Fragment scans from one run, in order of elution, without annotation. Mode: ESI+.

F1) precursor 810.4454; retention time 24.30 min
strong (>30%): 793.7510 792.8833 751.7876 750.7742 723.6740 603.8009 208.1620
medium (5-30%): 782.0203 779.0836 775.9117 775.2465 770.3344 752.8142 747.6799 736.7136 725.6062 712.7910 705.6525 703.6278 627.9130 625.8401 528.6915

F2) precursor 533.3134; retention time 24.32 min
strong (>30%): 420.3044
medium (5-30%): 525.1597 502.5569 421.3118 419.3004 392.3220 378.3008 351.3627 147.9225 106.9215 91.9940

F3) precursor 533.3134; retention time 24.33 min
strong (>30%): 421.4495 420.4678
medium (5-30%): 524.9238 517.7497 515.6669 514.6952 476.7339 475.5259 474.4820 473.4693 419.5052 378.4649
weak (<5%): 500.8123 491.2471 489.5954 487.7244 460.7456 459.4188 445.7510 415.4731 389.4160 379.3200

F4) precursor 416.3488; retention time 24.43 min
strong (>30%): 399.4277 398.4850
medium (5-30%): 360.4110 331.2886 329.2287 290.3354 272.3358
weak (<5%): 407.8900 400.2062 384.4196 362.3837 361.3248 359.3472 354.8585 343.7002 342.4156 330.1144 327.9005 303.3539 285.3121 139.1062 123.1543

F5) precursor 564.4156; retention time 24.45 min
strong (>30%): 508.5283 480.5240
medium (5-30%): 481.2650
weak (<5%): 546.6004 509.2474 424.4509

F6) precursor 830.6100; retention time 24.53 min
strong (>30%): 311.2850 310.2820 309.2788
medium (5-30%): 133.0859
weak (<5%): 283.2631 177.1119 134.0892 90.0631

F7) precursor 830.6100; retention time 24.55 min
strong (>30%): 813.7355
medium (5-30%): 311.3525 310.3312 309.3329

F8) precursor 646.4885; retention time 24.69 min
strong (>30%): 534.5405
medium (5-30%): 631.6776 599.6844 541.6308 492.5634 475.5410
weak (<5%): 574.7040 535.3939 429.4910 422.4765

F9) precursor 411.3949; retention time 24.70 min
strong (>30%): 393.3516 390.0196 368.7335 364.3262 355.2022 354.9750 217.0173 214.2366 137.1319 123.1167 109.1010 100.8604 100.1121 99.9910

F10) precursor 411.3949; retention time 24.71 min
strong (>30%): 393.4766
medium (5-30%): 394.4411 369.3172 355.4319 293.3300 217.1905 205.2448
weak (<5%): 395.1991 350.0110 324.3898 310.3847 288.3445 283.3260 279.3240 155.0916 111.1273

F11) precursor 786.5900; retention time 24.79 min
strong (>30%): 311.2855 310.2822 309.2789 184.0733
medium (5-30%): 283.2633 133.0860
weak (<5%): 125.0000 117.0545 90.0630

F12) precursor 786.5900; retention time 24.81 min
strong (>30%): 769.8036 768.8524
medium (5-30%): 768.2311
weak (<5%): 442.5191 184.1272

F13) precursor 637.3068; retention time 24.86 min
strong (>30%): 581.2423 525.1803
medium (5-30%): 637.3029 393.0865 337.0240 184.0733
weak (<5%): 469.1172

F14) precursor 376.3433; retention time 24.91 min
strong (>30%): 131.0828 113.0934
medium (5-30%): 359.4212 358.4440 302.3059 191.2206 83.0822
weak (<5%): 320.3918 293.3207 254.3091 253.1784 153.1949 95.1094

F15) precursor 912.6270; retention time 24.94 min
strong (>30%): 895.9406 538.3276
medium (5-30%): 895.0847 880.6923 556.3100 539.3725 340.2628 227.2643
weak (<5%): 896.8127 892.4674 871.8850 854.0729 851.7957 828.7891 826.0426 825.2876

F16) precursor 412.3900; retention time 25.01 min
strong (>30%): 395.4231 367.2751 357.2929
medium (5-30%): 404.7813 396.3536 385.2834 383.2282 377.4352 371.4047 369.4406 368.4436 313.3470 309.3808 287.2957 283.1628 273.2659 269.3336 245.2569
weak (<5%): 339.4109 329.3441 324.3683 301.3738

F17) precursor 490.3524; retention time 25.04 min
strong (>30%): 473.5203
medium (5-30%): 472.6637 471.7726 347.3426
weak (<5%): 445.5453 434.5123 417.4760

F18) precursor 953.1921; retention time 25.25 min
strong (>30%): 935.8693 935.2141 917.5415 895.9493 893.8534 892.6665 891.8300 866.6553 830.2112 809.9807 768.0593 595.5551
medium (5-30%): 921.7839 904.4249 872.9706 871.9093 824.5270 785.8108 725.7671 625.4803 572.7617 269.2778

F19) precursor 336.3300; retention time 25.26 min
strong (>30%): 277.8637 254.2869 253.1609 185.2050 95.9070
medium (5-30%): 322.3132 276.3246 265.3246 235.2579 233.7800 205.2231 191.8224 156.1895 114.8608

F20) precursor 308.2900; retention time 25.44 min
strong (>30%): 290.3432 220.2715 206.2290
medium (5-30%): 291.2730 248.2668 208.2339 203.2267 182.2225 180.2326 178.1819 166.2167 161.1340 152.1710 147.1029 138.1813 133.0765 97.1130
weak (<5%): 224.2642 222.2112 165.1524 151.1510 109.1491

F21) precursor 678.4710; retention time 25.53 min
strong (>30%): 184.0860
medium (5-30%): 661.6375
weak (<5%): 660.6209 633.7527 632.7335 618.5683 505.5423 184.9006

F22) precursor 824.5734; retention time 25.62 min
strong (>30%): 807.7761
medium (5-30%): 806.8896 487.5263 431.4541 171.1405
weak (<5%): 805.7886 637.5417 625.6002 531.4984 475.5082 359.4333 303.3601 271.3299 199.2244 171.8382

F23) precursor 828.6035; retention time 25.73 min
strong (>30%): 227.2032
medium (5-30%): 811.7615 810.7356 359.4008 227.8240 171.1306
weak (<5%): 741.7487 303.2545 271.2570 215.1725

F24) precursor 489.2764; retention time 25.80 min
strong (>30%): 471.4627 433.3589
medium (5-30%): 415.3491 359.2590

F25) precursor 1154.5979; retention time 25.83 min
strong (>30%): 1137.9510 1136.6708 877.0881
medium (5-30%): 1108.8264 1098.8519 1096.7679 1095.1443 1094.2120 1079.8070 1075.8499 1069.9579 1067.9009 1026.8352 1000.9603 824.7935 818.0459 809.9230 701.6419 579.7601 533.0282 478.7706 455.4562

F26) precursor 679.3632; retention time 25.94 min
strong (>30%): 184.0732
medium (5-30%): 283.2632 186.0774 185.0768
weak (<5%): 297.2790 103.0391

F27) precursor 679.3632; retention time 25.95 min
strong (>30%): 663.6505 662.6413 184.0930
medium (5-30%): 661.6412 648.7645 647.6796 635.6564 623.8068 622.5500 621.5201 568.5894 567.6731 539.5580 505.6105 309.3803 283.3481 185.0832
weak (<5%): 671.3977 624.6248 617.6786 495.5097 423.4237

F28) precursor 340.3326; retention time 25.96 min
strong (>30%): 323.3382 276.3247
medium (5-30%): 308.6630 299.2800 295.3228 285.3017 284.2211 283.3411 223.0965 200.1891 186.1069 176.1700 170.1967 140.1617

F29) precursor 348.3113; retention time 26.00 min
strong (>30%): 330.2795 136.0618
medium (5-30%): 286.8291 244.1063 175.9271 144.9682 133.0860 112.0368 109.1007 91.1247

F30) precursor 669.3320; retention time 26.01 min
strong (>30%): 669.3315 613.2691 557.2065 369.1827
medium (5-30%): 313.1200 301.1563 181.0259
weak (<5%): 501.1432 283.1093 245.0934

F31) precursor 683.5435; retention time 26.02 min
strong (>30%): 627.2836 599.2528 571.2213 369.1825
medium (5-30%): 655.3148 543.1906 353.1548 313.1195 283.1093 259.1094 181.0257
weak (<5%): 653.3354 638.3090 613.2593 582.2452 581.2387 573.4184 427.1888 427.0140 231.0770 122.0709

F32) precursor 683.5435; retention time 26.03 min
strong (>30%): 627.4695
medium (5-30%): 666.5081 665.6829 647.6472 628.4781 571.4168 429.2115 369.3017
weak (<5%): 656.4640 655.5594 638.6143 625.7123 607.6631 599.4431 427.3709 355.1597 341.1297

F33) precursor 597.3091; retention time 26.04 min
strong (>30%): 579.5385 578.5760 541.5101 537.5031
medium (5-30%): 587.8744 580.7427 565.7143 561.6948 553.6221 552.6973 551.5715 539.5549 538.5891 536.6244 523.5563 499.5223 498.5658 494.7544 467.3588 438.5170 341.3324 340.3109

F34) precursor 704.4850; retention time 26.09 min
strong (>30%): 184.1936
medium (5-30%): 686.7948 629.7696 435.4651
weak (<5%): 630.7468

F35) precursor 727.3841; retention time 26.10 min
strong (>30%): 544.4041 543.4013
medium (5-30%): 669.3320 668.3994 667.3934 613.2700 369.1833 184.0733 146.9816
weak (<5%): 606.5559 557.2132 522.4222 521.4185

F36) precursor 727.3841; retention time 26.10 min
strong (>30%): 669.5404 668.6366 667.6068
medium (5-30%): 709.6569 666.9423 543.6434
weak (<5%): 708.6547 690.6993 670.5399 629.8154 628.8270 544.5742

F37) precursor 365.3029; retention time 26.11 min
strong (>30%): 348.3564 97.0929
medium (5-30%): 322.8647 320.3936 309.3362 251.3075 223.2746 221.2537 219.2375 187.2215 149.1743 111.1176

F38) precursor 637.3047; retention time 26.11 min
strong (>30%): 581.2422 525.1803 393.0864 337.0240 184.0733
medium (5-30%): 637.3019 469.1178 313.2050 301.2110 295.1947 239.0468 185.0768 147.1169
weak (<5%): 295.1100 167.9801 124.9998

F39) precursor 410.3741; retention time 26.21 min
strong (>30%): 393.4285 195.1356
medium (5-30%): 373.7522 369.3994 366.4384 354.4393 353.3797 335.1768 323.3590 319.3307 312.3468 309.3651 288.3375 287.3523 217.0693 196.2462 165.1772 152.1734 151.1876 149.1939 140.0652 123.1458

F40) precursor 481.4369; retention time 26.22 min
strong (>30%): 463.5546
medium (5-30%): 464.5629 449.4996 425.5119 421.4897 393.4512
weak (<5%): 472.3444 452.7068 451.5513 448.6961 446.5372 439.4118 405.3828 359.4146 355.2700 337.3453 295.3448 253.2972

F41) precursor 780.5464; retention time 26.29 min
strong (>30%): 763.6646 171.1971
medium (5-30%): 721.8396 487.5427 431.4768
weak (<5%): 762.1874 723.1006 720.8922 695.5967 597.7782 581.6763 531.6195 171.9814

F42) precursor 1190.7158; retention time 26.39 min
strong (>30%): 1145.9321 877.6965
medium (5-30%): 1146.8142 1145.2887 1016.6957 741.6006 609.4857 593.5629 457.4083 327.3149 325.2761 309.3157
weak (<5%): 1172.4309 1155.8823 1105.8947 879.1566 611.5945 594.4036 592.7039 591.5541 455.5067

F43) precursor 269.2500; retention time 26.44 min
strong (>30%): 251.2755
medium (5-30%): 199.2307 185.1229 153.9340
weak (<5%): 253.1022 226.2545 224.7598 212.0518 210.2032 182.9247 182.2241 173.1792 163.1796 156.0558 155.1730 73.9763

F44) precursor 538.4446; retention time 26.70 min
strong (>30%): 521.3876 520.7154 491.5879 426.4421
medium (5-30%): 505.3031 493.5736 379.4487 314.3212 283.1456
weak (<5%): 519.9716 492.5544 475.5569 427.3404 408.4807 281.0562

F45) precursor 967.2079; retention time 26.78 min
strong (>30%): 949.7999
medium (5-30%): 946.1105 931.9850 931.2664 923.4703 921.0796 919.9399 908.8461 907.7506 906.9868 905.9395 903.8204 890.5670 882.8018 881.7338 879.7454 878.7969 869.4114 837.9105 836.7887 780.6418 777.7847

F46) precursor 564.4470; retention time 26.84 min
strong (>30%): 548.5828
medium (5-30%): 547.6098 310.3811 309.3569

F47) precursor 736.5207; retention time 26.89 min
strong (>30%): 719.6460 227.2234 171.1683
medium (5-30%): 718.5840 227.8361
weak (<5%): 720.4043 487.5583 431.3620

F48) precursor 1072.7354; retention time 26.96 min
strong (>30%): 1055.9009 227.2758
medium (5-30%): 1054.7111 987.8331 829.8263 359.4065 331.4068
weak (<5%): 988.5958 986.0861 857.8781 635.7168 619.5798 601.5682 575.6196 547.5978 531.5094 529.6806 487.5357 459.5128 403.4934 349.4275 287.3034

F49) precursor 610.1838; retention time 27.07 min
strong (>30%): 355.0698
medium (5-30%): 418.9951 415.0363 400.9847 344.9766 310.2818 309.2789 299.0618 285.0095 281.0509 239.0947 221.0841 167.0552 149.0448
weak (<5%): 489.0548 373.0801 225.0432

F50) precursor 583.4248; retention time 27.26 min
strong (>30%): 566.5701 565.5782 527.5083 311.3880
medium (5-30%): 575.4029 564.8447 541.4587 538.6680 537.6954 526.5548 525.6279 524.9059 523.6436 520.5461 506.5295 498.5179 491.3718 465.5186 453.4533 451.4499 300.7055 215.2063

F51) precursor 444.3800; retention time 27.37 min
strong (>30%): 426.4683 399.3939
medium (5-30%): 409.4691 400.4405 388.4281 386.4504 385.6748 332.3373
weak (<5%): 403.4477 402.3844 392.3718 387.4112 384.2903 382.6587 372.4472 369.3738 366.4387 335.3191 331.3101 322.3555 318.3373 206.2579

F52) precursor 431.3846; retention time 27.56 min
strong (>30%): 244.2469
medium (5-30%): 243.2466 228.2618 226.2526 191.1923 173.2004
weak (<5%): 413.4362 386.4328 245.2444 227.2785 198.2434 131.1696 107.0985

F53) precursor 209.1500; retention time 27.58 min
strong (>30%): 191.2079
medium (5-30%): 192.2461 167.1877 163.2075 149.1225 95.1217
weak (<5%): 166.1926 153.1181 147.1206 131.1025 127.0880 125.1217 111.0729 107.1423

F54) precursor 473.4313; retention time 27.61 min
strong (>30%): 456.5381 455.5540 417.4362 413.4880 244.2751
medium (5-30%): 457.2634 445.6511 437.5096 432.1489 429.4330 427.4600 418.2523 414.3313 399.4602 388.3167 372.3803 361.2751 357.0829 355.4215 346.6670 325.3611 245.2570

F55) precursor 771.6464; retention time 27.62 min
strong (>30%): 753.7802 713.6698 630.8526
medium (5-30%): 754.7745 740.2185 737.8596 735.6981 727.7391 712.6810 711.6769 698.4009 695.3135 687.6353 686.6769 683.6401 673.7410 659.7645 657.3850 651.5895 629.6357 625.6304 586.7979

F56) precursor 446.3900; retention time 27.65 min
strong (>30%): 430.2646 429.4395
medium (5-30%): 411.4841 410.5046 400.6558 344.8006 342.3110
weak (<5%): 437.9923 384.3884 361.3125 360.4210 355.3883 348.3972 283.2159 149.9084 132.1143

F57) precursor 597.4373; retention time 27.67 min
strong (>30%): 580.5789 579.6005
medium (5-30%): 562.5798 561.3805 553.7795 541.3757 539.5718 537.6434 534.6208 513.6526 512.6998 509.4038 335.4065
weak (<5%): 581.4923 551.6176 538.5781 523.5850 521.4708 516.7855 484.7105 435.4952 361.3480

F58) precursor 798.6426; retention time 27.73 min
strong (>30%): 781.8074 780.7488 739.7371
medium (5-30%): 790.2491 768.7816 766.7412 764.9620 754.7521 740.7893 738.6465 736.5502 724.6678 700.7192 686.5159 680.3961 657.6388 656.0957 653.6205 613.6716 591.8721 391.4456 184.1552

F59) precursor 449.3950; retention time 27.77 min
strong (>30%): 449.3965 295.3188
medium (5-30%): 351.3224 337.2710 294.3153
weak (<5%): 431.3887 391.3531 239.1991 225.1457 225.0081 222.9897 151.1481 123.1167 111.1170 109.1013 95.0857

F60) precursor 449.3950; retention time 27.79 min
strong (>30%): 432.7061 393.4210 389.4755 296.0591 225.1177
medium (5-30%): 433.3429 390.8909 355.4348 353.4056 338.3381 327.4072 323.4009 309.3586 296.8359 293.3404 283.2964 281.2329 227.1233 207.0612 195.1344

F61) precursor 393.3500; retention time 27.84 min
strong (>30%): 374.7489 168.1667 151.1702 150.1927 149.1050 131.0561
medium (5-30%): 349.7410 337.3948 235.1637 227.2861 170.1566 165.2016 155.1621 134.1116 133.0999 132.0831 118.8465 115.1493

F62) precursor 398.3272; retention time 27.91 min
strong (>30%): 381.4469
medium (5-30%): 380.6870
weak (<5%): 382.2568 207.2637

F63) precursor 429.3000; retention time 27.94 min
strong (>30%): 411.4217 341.1155 319.0193
medium (5-30%): 412.4439 410.4085 394.4817 393.3783 383.4402 373.3278 371.4536 369.4018 355.3926 327.4055 271.2765
weak (<5%): 397.4849 384.4414 366.3196 359.3331 342.0434 317.2415 298.3422 209.0974

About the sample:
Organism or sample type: Homo sapiens
Acquired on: LTQ Orbitrap Velos
Material: primary human airway epithelial cells
Treatment: mock infection
Method: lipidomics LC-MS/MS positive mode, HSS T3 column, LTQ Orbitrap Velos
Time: 24 h
Project: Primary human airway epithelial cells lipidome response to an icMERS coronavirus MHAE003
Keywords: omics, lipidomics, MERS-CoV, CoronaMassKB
